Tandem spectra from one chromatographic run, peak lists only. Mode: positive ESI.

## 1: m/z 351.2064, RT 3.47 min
93.0363:524 95.0523:332 105.0383:763 107.0543:587 109.0334:362 109.0699:310 119.0555:692 121.0345:313 121.0716:512 123.0502:326 131.0570:719 133.0736:999 135.0530:775 137.0687:316 143.0592:393 145.0748:896 147.0541:421 147.0908:549 149.0693:686 151.0492:336 151.0863:414 157.0760:650 159.0548:469 159.0919:698 161.0709:737 163.0510:953 163.0874:375 171.0933:546 173.0727:364 173.1097:455 175.0892:605 177.0688:551 183.0935:311 187.0887:344 201.1060:299 211.1290:339

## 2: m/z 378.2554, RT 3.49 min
95.0153:488 105.0379:754 107.0541:631 109.0337:541 110.0297:418 119.0555:959 121.0712:488 131.0577:833 133.0730:891 135.0527:381 137.0697:397 143.0599:699 145.0751:733 147.0544:407 147.0904:605 149.0697:774 157.0762:805 159.0544:700 159.0912:683 161.0708:546 161.1078:375 162.0702:381 163.0512:999 163.0866:552 169.0774:470 171.0928:500 173.1104:411 175.0876:589 177.0657:557 185.1104:426 187.0890:481 197.1117:420 199.0918:558 314.1971:431 376.2139:518 376.2374:537

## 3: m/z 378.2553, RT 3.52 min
81.0352:386 105.0388:469 107.0541:400 109.0344:435 119.0549:534 123.0514:374 131.0570:654 133.0732:904 135.0530:458 143.0588:594 145.0749:843 147.0907:381 149.0696:408 155.0611:306 157.0758:411 159.0549:366 159.0919:794 161.0723:669 163.0513:833 163.0878:401 169.0793:336 171.0941:588 173.0730:488 173.1081:403 177.0691:999 183.0948:376 185.1088:300 187.0904:362 189.1049:304 197.1121:319 199.0917:309 201.1063:390 209.1127:324 211.1269:463 217.1033:301 376.2103:294

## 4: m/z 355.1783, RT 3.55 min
95.0170:31 95.0525:25 105.0375:61 107.0551:46 109.0353:22 109.0699:30 111.0481:22 117.0409:31 119.0546:45 121.0713:24 129.0436:20 131.0566:60 133.0733:66 135.0522:45 143.0587:39 145.0750:48 147.0542:25 147.0920:22 152.9965:22 156.0672:24 157.0773:46 159.0547:20 159.0917:42 161.0693:24 163.0511:23 163.0887:25 171.0910:27 173.0719:21 173.1083:29 177.0694:46 177.1050:20 185.1089:22 215.0891:22 297.1690:21 339.1822:36 355.1780:999

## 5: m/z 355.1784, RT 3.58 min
95.0151:53 95.0516:38 105.0375:47 107.0528:29 119.0562:65 120.0596:24 121.0712:40 123.0492:31 125.0662:27 129.0402:31 131.0582:36 133.0728:55 135.0534:33 143.0579:56 145.0751:47 147.0553:27 147.0895:27 149.0710:46 157.0761:40 159.0920:49 161.0720:30 163.0882:30 165.0643:32 169.0774:38 171.0941:37 173.0741:39 173.1115:27 175.0876:54 177.0678:45 183.0966:40 189.0681:30 197.1117:28 213.1067:27 259.1183:29 339.1796:49 355.1775:999

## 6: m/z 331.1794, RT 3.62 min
91.0209:464 93.0357:467 95.0522:418 105.0374:966 107.0540:616 119.0555:885 121.0347:411 121.0719:396 123.0506:517 131.0577:702 133.0733:850 135.0530:775 143.0589:721 145.0749:999 147.0536:632 147.0908:450 149.0707:535 151.0495:588 157.0757:697 159.0555:461 159.0916:776 161.0718:697 163.0513:385 169.0771:750 171.0934:641 173.0728:662 173.1085:363 175.0885:398 177.0681:844 183.0944:659 187.0901:820 191.0855:458 197.1108:418 205.1022:465 213.1088:528 215.0875:485

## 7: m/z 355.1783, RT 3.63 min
81.0354:59 91.0192:64 93.0357:94 95.0505:74 105.0381:183 107.0535:79 109.0328:55 109.0699:70 119.0552:138 121.0720:106 129.0432:69 131.0572:103 133.0750:94 135.0515:92 135.0845:62 143.0593:71 144.0629:57 145.0372:75 145.0743:134 149.0704:82 151.0859:61 155.0572:57 157.0762:74 159.0898:64 161.0715:122 171.0931:69 174.0749:58 175.0900:57 176.0904:69 191.0166:55 197.1119:52 201.1064:91 203.1174:51 339.1805:87 353.1606:67 355.1784:999

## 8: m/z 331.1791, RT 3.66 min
93.0364:457 105.0380:704 107.0539:602 109.0343:455 119.0559:999 121.0350:385 121.0717:431 123.0505:366 131.0581:745 133.0728:665 135.0528:416 143.0590:684 145.0744:691 147.0542:595 147.0904:412 149.0700:671 155.0603:315 157.0765:598 159.0560:341 159.0914:629 161.0719:608 163.0511:417 163.0874:382 165.0663:408 169.0769:344 171.0926:573 173.0728:429 173.1093:372 175.0530:403 175.0876:604 177.0684:371 183.0953:529 185.1113:336 187.0895:434 197.1105:319 213.1085:326

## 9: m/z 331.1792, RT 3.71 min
91.0196:588 93.0365:509 95.0159:342 95.0517:322 105.0375:864 107.0540:606 109.0345:495 117.0390:346 119.0560:847 121.0723:427 131.0577:776 133.0728:813 135.0528:605 143.0581:644 145.0745:904 147.0550:611 149.0701:889 156.0686:332 157.0765:884 159.0553:335 159.0921:698 161.0716:999 163.0511:587 163.0879:336 165.0659:338 169.0780:470 171.0931:662 173.0732:461 173.1085:365 175.0530:321 175.0885:800 177.0685:456 183.0942:451 187.0903:475 197.1109:352 213.1091:406

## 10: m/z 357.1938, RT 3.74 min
93.0361:46 105.0380:45 119.0554:58 131.0581:32 133.0736:55 143.0579:29 145.0749:74 147.0894:36 157.0760:45 159.0927:66 163.0505:81 171.0940:33 173.1097:37 175.0872:33 177.0680:50 195.0987:29 209.1149:29 285.1645:29 314.1979:66 315.2009:42 342.2330:38 355.1776:698 357.1936:999

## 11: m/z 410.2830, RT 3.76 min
93.0349:293 97.0321:409 105.0381:647 107.0547:540 119.0555:550 121.0710:436 125.0678:292 131.0568:409 133.0735:585 135.0522:468 135.0890:590 139.0493:404 145.0729:681 147.0548:519 147.0910:999 149.0697:540 153.0654:504 157.0770:432 159.0927:385 161.0714:329 163.0501:387 165.1020:352 171.0932:460 173.1094:363 175.0891:512 177.0679:306 179.0840:315 187.1267:519 193.1020:292 201.1076:397 207.1174:302 211.1311:356 269.1744:523 297.1725:489 305.1988:397 315.1844:328

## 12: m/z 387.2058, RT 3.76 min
124.9922:257 285.1689:713 286.1713:98 387.2058:999

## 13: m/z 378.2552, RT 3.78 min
95.0156:709 105.0387:721 107.0542:710 109.0338:883 119.0558:931 121.0722:514 123.0514:452 131.0573:591 133.0732:874 135.0533:999 135.0883:464 137.0673:369 143.0590:475 145.0743:860 147.0542:447 147.0898:667 149.0708:858 149.1067:430 157.0768:925 159.0562:494 159.0922:767 161.0714:881 161.1068:368 163.0507:465 163.0869:704 173.0728:424 173.1093:678 175.0895:550 177.0687:483 177.1028:376 185.1109:462 191.0868:420 197.1119:395 318.2340:567 360.2437:985 378.2580:409

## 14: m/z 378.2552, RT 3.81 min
93.0357:301 95.0157:718 95.0526:285 105.0376:475 107.0538:492 109.0336:761 119.0561:630 121.0731:358 131.0567:517 133.0736:768 135.0523:324 137.0699:304 143.0585:420 145.0747:999 147.0544:406 147.0908:637 149.0709:937 149.1061:331 157.0767:348 159.0926:712 161.0720:793 161.1105:356 163.0504:360 163.0871:640 171.0936:565 173.0747:414 173.1110:385 175.0884:871 177.0684:510 177.1039:273 183.0945:351 185.0744:319 185.1095:301 187.1246:372 189.1064:311 360.2426:799

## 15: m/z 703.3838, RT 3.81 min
188.0218:46 311.1492:93 325.1298:510 326.1338:103 339.1461:92 353.1632:142 354.1670:45 355.1783:666 356.1822:146 357.1923:173 369.1942:82 371.1740:999 372.1772:243 373.1897:579 374.1924:104 375.2045:59

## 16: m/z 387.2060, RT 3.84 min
95.0520:92 109.0701:88 124.9917:293 165.1401:56 285.1683:999 286.1721:114 387.2060:959

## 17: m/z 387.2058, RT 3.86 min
95.0527:88 109.0701:56 124.9913:264 165.1404:33 183.1525:37 208.1497:61 285.1680:726 286.1715:99 327.1833:33 385.1914:63 387.2056:999

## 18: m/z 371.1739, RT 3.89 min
188.0220:107 311.1494:95 325.1299:999 326.1342:151 339.1454:215 353.1603:68 371.1737:51

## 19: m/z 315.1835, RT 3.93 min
81.0342:271 91.0201:458 93.0361:439 95.0517:266 105.0380:896 107.0539:635 119.0557:775 121.0718:313 131.0576:708 133.0732:835 135.0521:484 143.0589:637 145.0742:724 147.0540:467 147.0909:463 149.0706:360 155.0600:294 157.0759:641 159.0561:321 159.0925:433 161.0716:551 163.0511:999 169.0773:345 171.0927:655 173.0728:321 173.1107:276 175.0879:359 177.0676:522 183.0948:330 185.1100:325 195.0959:289 197.1115:287 199.0908:393 209.1123:273 211.1284:366 239.1257:282

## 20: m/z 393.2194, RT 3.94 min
105.0377:774 107.0539:875 109.0706:392 119.0558:671 121.0706:577 131.0571:559 133.0723:835 135.0529:641 135.0895:405 143.0582:372 145.0751:716 147.0549:443 147.0915:968 149.0715:469 157.0759:741 159.0556:361 159.0919:699 161.0719:738 163.0860:412 165.0661:360 171.0941:476 173.0737:806 173.1100:389 175.0878:657 177.0679:999 185.1117:577 197.1104:405 201.1053:355 203.0847:355 209.1134:447 213.1063:493 217.1012:415 269.1741:576 297.1713:570 315.1844:571 355.1789:961

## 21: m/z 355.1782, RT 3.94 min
79.0194:23 81.0334:21 91.0204:49 93.0363:44 95.0156:21 106.0428:26 107.0535:44 109.0323:34 119.0543:60 121.0347:24 131.0589:39 133.0375:23 133.0756:27 135.0508:39 135.0913:35 143.0591:39 145.0769:58 147.0570:27 149.0694:46 157.0773:34 159.0915:58 161.0712:21 162.0750:24 163.0491:38 163.1177:25 165.0712:38 169.0774:34 171.0929:43 185.1093:30 225.0699:24 243.0399:23 269.0592:21 317.1974:24 337.1693:35 345.1610:21 355.1779:999

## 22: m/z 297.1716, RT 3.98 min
91.0205:338 93.0360:266 95.0157:328 95.0528:343 105.0381:999 107.0539:370 109.0335:279 117.0408:304 119.0555:623 121.0713:336 131.0570:541 133.0735:318 135.0547:367 143.0578:680 145.0742:613 147.0526:303 147.0910:403 149.0711:271 157.0751:416 159.0573:547 159.0931:658 161.0726:394 163.0873:263 169.0775:486 173.0719:314 173.1086:396 175.0890:280 181.0788:268 183.0940:383 185.1120:277 197.1115:269 209.1135:273 211.1294:377 217.1400:447 223.1289:258 281.1745:329

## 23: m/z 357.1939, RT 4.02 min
81.0347:31 93.0353:30 105.0383:64 107.0524:59 109.0345:23 109.0706:23 115.0236:25 117.0404:24 119.0573:26 121.0719:34 129.0398:24 131.0537:23 133.0742:37 135.0509:31 143.0585:33 145.0734:47 147.0923:51 149.0694:46 155.0572:27 157.0750:26 159.0575:26 159.0933:31 161.0729:62 163.0889:26 165.0694:32 171.0940:25 173.1089:80 179.0691:31 183.0951:46 187.0917:23 195.0965:42 197.1134:25 213.1067:29 339.1856:31 355.1795:246 357.1938:999

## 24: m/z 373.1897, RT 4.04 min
91.0200:30 105.0371:50 107.0552:26 119.0566:46 131.0563:40 133.0730:59 135.0531:32 143.0606:25 145.0759:39 147.0559:29 147.0911:43 149.0699:28 157.0755:41 159.0578:36 159.0931:35 163.0504:37 169.0790:48 171.0917:45 173.0726:27 175.0519:50 175.0883:26 181.0754:31 182.0890:37 183.0950:26 185.1111:29 195.0986:42 197.1125:41 199.0907:28 201.1065:28 209.1109:30 237.1076:30 251.1617:27 325.1292:44 355.1781:33 371.1731:56 373.1898:999

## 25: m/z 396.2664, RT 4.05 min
105.0375:748 107.0537:495 109.0321:859 109.0697:548 119.0562:525 123.0514:483 131.0562:653 133.0723:811 135.0522:588 137.0698:423 145.0740:999 149.0698:746 149.1044:597 151.0873:537 159.0572:539 159.0921:548 161.0724:534 165.0663:523 169.0754:451 171.0934:432 173.0733:720 173.1077:428 175.0877:502 177.0686:434 185.1089:393 187.1286:439 199.0936:390 203.1278:414 211.1295:616 229.1376:462 283.1591:495 313.1681:411 315.1830:548 337.1689:495 339.1852:534 357.1903:416

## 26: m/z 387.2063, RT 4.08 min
124.9918:155 285.1683:485 286.1725:97 355.1781:38 387.2056:999

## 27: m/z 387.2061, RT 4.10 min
124.9918:165 285.1683:459 286.1714:65 387.2056:999

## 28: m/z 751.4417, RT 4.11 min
285.1682:107 387.2062:999 388.2090:241 389.1866:56 389.2136:49

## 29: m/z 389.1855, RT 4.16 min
105.0382:26 107.0531:26 109.0331:20 111.0490:17 119.0551:27 124.9909:24 131.0591:27 135.0542:25 135.0898:19 137.0667:20 143.0623:20 145.0752:31 147.0879:18 149.0723:30 157.0756:29 159.0958:19 161.0712:44 165.0686:20 171.0947:24 173.0697:20 175.0872:18 183.0955:20 187.0911:20 195.0779:18 199.1283:22 203.0817:25 259.1158:27 285.1681:52 327.1892:21 346.1655:19 355.1476:18 355.1822:51 371.1757:27 373.1588:18 387.2059:149 389.1848:999

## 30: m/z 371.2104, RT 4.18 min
95.0506:11 105.0374:12 107.0442:29 109.0333:19 110.0019:10 119.0554:17 120.0503:15 121.0707:16 123.0504:10 131.0565:17 145.0708:12 146.0821:17 147.0549:14 161.0706:16 167.0467:16 169.0797:10 171.0949:10 173.0715:16 173.1091:14 174.1063:32 177.1283:213 178.1327:18 201.1040:9 209.1112:9 211.1306:15 215.0862:12 221.1162:12 225.1119:9 230.1734:11 255.1572:12 284.1566:15 300.2182:72 301.2267:13 355.1787:18 369.1580:16 371.2098:999

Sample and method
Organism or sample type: Sarcophyton trocheliophorum
Acquired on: maXis
Setting: KB Channel
Extract: dichloromethane-methanol (1:1)
Material: soft coral crude extract
Latitude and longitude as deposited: 7.31 N, 134.52 E
Method: C18 reverse phase, ESI positive, maXis
Dataset: Sarcophyton coral samples from Palau
Tags: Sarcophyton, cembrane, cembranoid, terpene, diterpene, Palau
